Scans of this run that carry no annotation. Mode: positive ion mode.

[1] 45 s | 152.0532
82.040(4)
91.055(2)
93.007(5)
107.036(10)
109.050(2)
110.035(52)
110.976(11)
111.036(4)
128.043(5)
128.985(4)
133.048(3)
134.047(10)
135.030(100)
136.035(5)
146.995(4)
152.057(36)

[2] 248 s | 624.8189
120.081(1)
166.086(1)
180.104(1)
187.109(1)
261.126(1)
331.954(1)
389.184(1)
393.971(3)
413.977(2)
415.973(2)
455.987(2)
475.995(3)
477.989(4)
540.007(11)
541.007(1)
558.017(4)
622.029(100)
623.032(15)

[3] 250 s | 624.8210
331.953(1)
351.959(1)
393.971(3)
413.980(2)
415.976(1)
455.986(2)
475.993(2)
477.989(4)
540.006(11)
541.009(2)
558.016(3)
622.028(100)
623.031(17)

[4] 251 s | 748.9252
86.096(52)
157.098(22)
158.093(18)
169.060(19)
174.124(17)
185.165(61)
186.088(100)
197.128(20)
203.140(62)
213.161(39)
226.119(18)
257.124(32)
285.156(61)
299.172(28)
327.203(53)
370.207(30)
388.216(17)
398.240(55)
441.244(17)
451.218(29)
456.226(17)
469.278(21)
540.311(20)
555.322(17)
597.335(19)
641.364(23)
668.373(39)
669.378(22)

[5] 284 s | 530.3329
137.059(2)
162.117(3)
236.148(6)
512.321(19)
513.322(6)
530.333(100)

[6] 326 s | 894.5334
84.081(12)
147.082(10)
178.123(26)
192.140(31)
220.133(10)
234.112(10)
261.159(22)
319.204(16)
333.220(12)
353.256(9)
383.197(30)
397.213(23)
432.285(27)
435.259(13)
500.348(9)
555.284(19)
558.333(8)
668.361(13)
735.440(12)
737.461(20)
738.459(9)
763.447(28)
764.435(13)
781.455(24)
782.459(11)
866.531(13)
867.532(10)
894.535(100)

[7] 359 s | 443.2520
100.113(8)
206.080(12)
299.259(19)
300.260(10)
345.213(9)
346.211(8)
443.253(100)

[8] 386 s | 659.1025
151.979(1)
222.020(11)
313.274(2)
380.108(4)
381.106(2)
382.102(1)
424.096(46)
425.099(12)
426.094(17)
427.100(3)
553.084(3)
554.088(1)
555.079(1)
579.136(4)
580.139(1)
581.136(2)
623.126(100)
624.130(36)
625.124(41)
626.130(8)
627.131(1)
659.102(35)

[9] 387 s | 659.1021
222.020(14)
366.057(1)
380.106(6)
381.116(1)
382.100(3)
424.096(44)
425.099(9)
426.094(13)
427.096(4)
553.085(3)
555.081(2)
579.136(7)
580.132(1)
581.130(3)
623.127(100)
624.129(29)
625.123(42)
626.127(9)
627.121(2)
659.103(34)

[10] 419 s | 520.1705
79.055(2)
95.050(3)
98.060(14)
99.062(3)
104.106(3)
107.050(30)
108.054(3)
184.073(10)
204.102(17)
205.107(2)
226.085(39)
227.085(4)
257.056(10)
258.057(2)
286.105(100)
287.108(17)
288.109(2)
390.262(9)
391.268(3)
460.150(14)
461.155(2)
462.145(5)
517.349(2)
518.359(2)
520.170(30)

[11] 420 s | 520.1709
79.054(4)
98.060(17)
104.107(4)
107.049(33)
125.058(3)
176.104(2)
184.073(10)
204.101(19)
205.104(4)
226.084(36)
227.088(8)
228.095(2)
236.152(2)
257.056(10)
259.053(4)
264.123(3)
286.105(100)
287.108(18)
383.220(2)
390.258(4)
460.150(7)
461.147(2)
462.150(3)
517.333(2)
520.172(25)

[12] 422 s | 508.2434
176.999(3)
184.072(4)
195.004(29)
196.006(4)
281.089(7)
311.262(4)
337.276(17)
448.223(100)
449.227(26)
450.219(32)
451.228(7)
505.324(3)
508.244(84)

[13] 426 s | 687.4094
138.053(1)
227.201(3)
311.209(5)
312.211(1)
323.202(1)
327.232(3)
330.202(1)
383.217(3)
385.233(3)
431.269(3)
459.261(4)
460.269(2)
477.270(6)
478.270(2)
517.285(1)
574.325(53)
575.329(16)
576.329(5)
601.269(1)
685.350(1)
687.409(100)

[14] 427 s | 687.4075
138.053(1)
184.074(1)
227.201(2)
228.202(1)
251.136(1)
303.232(1)
311.210(3)
327.231(3)
328.230(1)
368.229(1)
383.218(2)
385.233(5)
386.239(1)
422.202(1)
431.267(2)
432.278(1)
459.263(6)
460.265(2)
477.269(5)
478.281(2)
517.275(1)
574.325(49)
575.328(18)
576.336(4)
588.359(1)
601.264(2)
687.407(100)

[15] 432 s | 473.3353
112.111(1)
132.081(1)
134.097(3)
140.107(9)
158.118(1)
180.102(2)
319.201(1)
342.242(2)
360.251(100)
361.254(25)
362.259(3)
473.335(44)

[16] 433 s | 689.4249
184.073(1)
313.225(2)
383.218(1)
415.247(2)
424.220(1)
433.288(1)
461.280(1)
476.264(1)
479.288(3)
480.292(2)
519.294(1)
567.324(7)
568.324(4)
576.342(43)
577.345(14)
578.354(4)
601.270(1)
627.341(18)
628.342(5)
687.362(23)
689.424(100)

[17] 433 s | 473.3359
140.108(2)
208.131(1)
358.236(2)
360.252(100)
361.255(25)
362.256(4)
415.247(1)
471.321(1)
473.335(45)

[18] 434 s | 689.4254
144.065(1)
313.225(2)
383.225(1)
394.238(1)
415.252(1)
424.221(2)
433.284(1)
454.262(1)
461.272(2)
479.289(5)
480.295(2)
519.295(2)
567.318(7)
568.328(3)
576.340(43)
577.343(16)
578.348(4)
596.305(1)
627.343(17)
628.345(5)
629.345(2)
687.363(24)
689.424(100)

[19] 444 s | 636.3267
329.246(6)
330.249(2)
444.228(2)
462.237(3)
636.327(100)

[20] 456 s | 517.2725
123.118(3)
184.073(4)
303.075(3)
453.221(3)
455.233(11)
456.244(3)
485.245(35)
486.248(12)
487.258(13)
488.268(3)
515.375(2)
517.271(100)

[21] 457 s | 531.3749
97.103(3)
195.004(16)
339.287(6)
404.277(100)
405.282(27)
406.276(6)
529.363(6)
531.374(61)

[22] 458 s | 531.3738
195.002(13)
339.287(5)
404.278(100)
405.279(28)
406.290(5)
529.361(12)
531.378(78)

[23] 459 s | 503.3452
123.110(5)
430.362(9)
473.336(16)
474.333(7)
503.345(100)

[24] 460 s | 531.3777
195.003(11)
404.277(100)
405.281(16)
406.281(5)
531.376(49)

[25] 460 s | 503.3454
108.043(7)
265.121(6)
415.341(5)
460.341(5)
473.337(22)
503.348(100)

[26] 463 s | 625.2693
274.931(1)
287.945(2)
289.943(1)
331.956(2)
351.958(2)
393.971(4)
413.975(3)
415.971(2)
455.984(3)
457.983(1)
475.993(2)
477.989(5)
478.993(1)
540.005(13)
541.011(2)
545.345(31)
546.348(9)
547.353(1)
558.019(5)
559.024(1)
622.029(100)
623.032(28)
623.414(2)
625.270(10)

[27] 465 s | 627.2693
127.112(2)
158.964(2)
165.127(2)
179.104(2)
221.154(3)
325.214(51)
326.214(8)
327.222(4)
329.243(2)
545.345(100)
546.347(35)
547.350(10)
624.031(7)
624.319(3)
624.370(3)
625.043(3)
625.274(28)
625.354(2)
627.270(28)

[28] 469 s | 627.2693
283.018(5)
325.215(100)
326.219(22)
327.226(8)
341.311(5)
342.306(3)
545.345(42)
546.345(17)
547.351(6)
624.029(14)
624.314(4)
625.039(4)
625.272(13)
627.265(12)

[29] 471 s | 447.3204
264.271(11)
265.278(5)
282.285(5)
447.319(100)

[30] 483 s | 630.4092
236.152(3)
250.140(3)
276.158(15)
277.161(4)
367.232(2)
390.226(45)
391.231(11)
392.239(3)
503.312(14)
504.313(5)
628.493(5)
630.409(100)

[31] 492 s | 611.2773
527.334(2)
528.339(2)
529.267(2)
529.350(100)
530.355(25)
531.355(7)
532.357(3)
609.273(11)
609.339(2)
611.274(7)

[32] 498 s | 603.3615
179.105(3)
224.199(3)
234.111(5)
252.199(4)
274.178(14)
292.189(6)
313.251(17)
352.174(7)
385.253(3)
390.226(3)
392.239(10)
393.253(3)
601.263(3)
603.363(100)

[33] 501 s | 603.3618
184.075(6)
274.176(8)
292.189(7)
313.250(52)
314.251(9)
315.259(6)
390.234(5)
392.241(10)
603.361(100)

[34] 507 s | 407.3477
86.097(8)
125.000(9)
184.074(100)
184.888(3)
185.077(8)
264.269(48)
265.271(10)

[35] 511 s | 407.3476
82.066(4)
86.096(3)
97.106(2)
125.000(10)
149.023(3)
184.073(100)
185.079(4)
264.270(64)
265.274(11)

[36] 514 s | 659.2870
135.081(3)
656.528(3)
659.289(100)

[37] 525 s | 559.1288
184.890(4)
287.015(4)
559.130(100)

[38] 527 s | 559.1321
184.889(5)
189.056(3)
358.075(4)
559.132(100)

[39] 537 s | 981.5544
184.073(3)
333.244(1)
536.338(1)
550.558(1)
679.331(7)
680.334(3)
705.347(3)
706.342(1)
810.604(1)
819.496(1)
820.512(1)
836.675(1)
981.555(100)

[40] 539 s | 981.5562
184.073(11)
679.339(6)
680.331(2)
835.668(3)
837.667(2)
981.554(100)

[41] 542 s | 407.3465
86.097(5)
125.000(9)
184.074(100)
184.892(7)
185.077(8)
264.269(53)
265.272(12)
405.181(3)

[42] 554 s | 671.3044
242.847(6)
352.805(6)
668.482(9)
671.306(100)

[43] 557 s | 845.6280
146.981(5)
184.074(58)
845.632(100)

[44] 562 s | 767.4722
121.102(5)
168.078(10)
184.074(82)
185.076(6)
226.952(8)
489.248(25)
490.244(5)
519.292(13)
520.302(4)
765.517(6)
767.473(100)

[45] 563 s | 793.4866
91.040(1)
121.103(1)
124.999(1)
168.083(1)
173.133(1)
184.074(36)
185.041(1)
185.077(4)
186.078(2)
243.085(1)
333.242(1)
495.296(1)
517.277(30)
518.280(9)
519.284(2)
564.467(1)
631.436(1)
790.618(1)
791.618(1)
793.486(100)

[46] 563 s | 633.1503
225.061(3)
226.950(3)
356.072(3)
357.067(4)
633.150(100)

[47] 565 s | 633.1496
158.968(2)
184.888(3)
223.065(3)
225.065(1)
227.044(2)
285.008(3)
286.006(2)
287.010(3)
297.081(1)
299.061(3)
301.060(3)
355.068(4)
356.073(2)
357.067(3)
361.031(2)
373.104(2)
431.089(2)
633.150(100)

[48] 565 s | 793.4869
123.117(1)
125.000(1)
161.131(1)
184.074(40)
185.077(5)
186.075(1)
243.083(1)
333.241(2)
491.268(1)
495.290(1)
517.278(24)
518.282(6)
519.281(2)
789.622(1)
790.629(1)
791.582(1)
791.639(1)
793.487(100)

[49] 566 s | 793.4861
86.096(1)
91.040(1)
105.070(1)
125.002(1)
127.039(1)
161.133(1)
184.074(58)
185.077(6)
186.079(3)
203.050(1)
333.241(1)
517.278(30)
518.281(10)
519.287(3)
563.464(1)
790.626(2)
791.537(1)
791.602(1)
793.487(100)

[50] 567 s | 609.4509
121.102(5)
133.099(7)
159.120(7)
184.893(9)
225.044(6)
239.176(8)
241.197(8)
259.206(6)
285.015(5)
299.062(7)
333.242(16)
334.250(6)
355.076(11)
460.226(7)
547.273(30)
548.278(8)
607.291(100)
609.454(15)

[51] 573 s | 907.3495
184.071(1)
283.998(1)
305.980(1)
652.596(2)
653.605(1)
776.585(2)
777.598(2)
835.662(2)
836.668(2)
837.670(1)
903.750(1)
904.738(1)
907.349(100)

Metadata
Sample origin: Kyphosus
Instrument: maXis
Preparation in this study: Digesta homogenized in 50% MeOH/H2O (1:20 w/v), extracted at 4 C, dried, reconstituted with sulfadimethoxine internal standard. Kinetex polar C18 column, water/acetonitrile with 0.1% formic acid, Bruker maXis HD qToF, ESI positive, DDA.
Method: polar C18, ESI positive, DDA, maXis HD
Extract: 50% MeOH/H2O
Gut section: stomach
Material: gut digesta
Title: Fishgut Samples from Kona June 2019
